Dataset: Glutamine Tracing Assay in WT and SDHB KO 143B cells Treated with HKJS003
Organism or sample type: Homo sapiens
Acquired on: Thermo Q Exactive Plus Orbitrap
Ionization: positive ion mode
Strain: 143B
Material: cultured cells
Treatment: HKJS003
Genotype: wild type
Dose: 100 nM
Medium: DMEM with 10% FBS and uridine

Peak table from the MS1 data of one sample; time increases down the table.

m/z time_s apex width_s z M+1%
194.104 523 1.4e5 11 - -
328.114 523 1.1e5 7 - -
685.204 523 1.0e5 13 - -
136.087 523 1.0e5 17 - -
76.040 524 5.2e5 10 - -
85.048 524 5.0e5 10 - -
250.093 524 4.2e5 10 - -
137.071 524 4.0e5 7 - -
519.154 524 3.8e5 8 - -
172.074 524 3.5e5 11 - -
105.059 524 3.4e5 7 - -
496.174 524 3.2e5 11 - -
340.028 524 2.4e5 6 - -
199.144 524 1.9e5 7 - -
141.114 524 1.3e5 8 - -
138.091 524 1.1e5 21 - -
120.066 525 5.2e5 24 - -
513.139 525 5.1e5 7 - -
113.071 525 3.4e5 16 - -
129.085 525 2.9e5 11 - -
82.052 525 2.4e5 10 - -
298.097 525 2.2e5 11 - -
491.157 525 2.1e5 6 - -
264.047 525 2.1e5 18 - -
194.085 525 1.7e5 24 - -
117.103 525 1.6e5 13 - -
362.064 525 1.1e5 8 - -
184.039 527 4.5e5 11 - -
184.107 527 3.5e5 16 - -
122.097 527 1.5e5 23 - -
91.030 527 1.3e5 23 - -
339.108 528 4.8e5 10 - -
166.086 528 3.3e5 113 - -
469.658 528 2.3e5 13 - -
179.126 528 2.3e5 26 - -
582.211 530 5.5e5 14 1 43
184.095 530 5.5e5 14 - -
263.055 530 2.7e5 30 - -
184.113 530 2.2e5 10 - -
297.589 530 2.1e5 16 - -
80.973 530 1.5e5 13 - -
87.100 530 1.4e5 21 - -
152.071 530 1.4e5 18 - -
71.073 530 1.2e5 14 - -
97.108 530 8.4e4 21 - -
140.011 531 5.0e5 18 - -
156.042 531 3.4e5 10 - -
561.195 531 2.4e5 9 - -
428.109 533 4.4e5 17 - -
592.162 533 4.2e5 10 - -
286.591 533 3.6e5 14 - -
91.784 533 2.8e5 14 - -
480.654 533 2.8e5 7 - -
207.059 533 2.7e5 21 - -
218.150 533 1.7e5 11 - -
427.231 533 1.6e5 10 - -
652.728 534 3.1e5 7 - -
405.095 534 2.2e5 14 - -
134.045 535 1.7e5 9 - -
429.104 535 1.5e5 10 - -
578.228 537 3.6e5 13 - -
449.089 537 2.2e5 16 - -
395.599 537 1.8e5 11 - -
311.101 538 1.1e5 17 - -
91.030 538 1.0e5 147 - -
578.176 541 1.4e5 6 - -
428.179 543 1.0e5 10 - -
89.070 543 5.9e4 10 - -
428.037 544 5.3e5 14 - -
155.129 544 3.6e5 43 - -
417.091 544 2.6e5 9 - -
263.050 544 1.5e5 20 - -
151.035 544 1.3e5 42 - -
91.053 544 5.4e4 46 - -
791.155 545 3.3e5 17 1 63
234.025 545 2.5e5 14 - -
170.058 545 8.2e4 16 - -
139.052 547 4.4e5 6 1 11
124.041 547 1.7e5 36 - -
264.054 547 8.0e4 16 - -
211.200 547 7.3e4 63 - -
106.053 547 5.9e4 63 - -
257.042 547 5.8e4 9 - -
572.069 547 5.7e4 10 - -
289.144 548 2.6e5 17 - -
216.014 548 2.4e5 13 - -
213.040 548 1.9e5 10 - -
290.020 548 1.7e5 10 - -
194.033 548 1.3e5 7 - -
97.042 548 1.1e5 10 - -
331.003 548 1.0e5 13 - -
184.042 548 1.0e5 9 - -
195.017 548 8.6e4 10 - -
794.158 548 8.0e4 16 - -
122.085 548 7.8e4 55 - -
445.061 548 7.6e4 10 - -
628.121 548 7.4e4 11 - -
526.431 548 7.0e4 20 - -
588.076 548 7.0e4 14 - -
259.113 548 5.1e4 16 - -
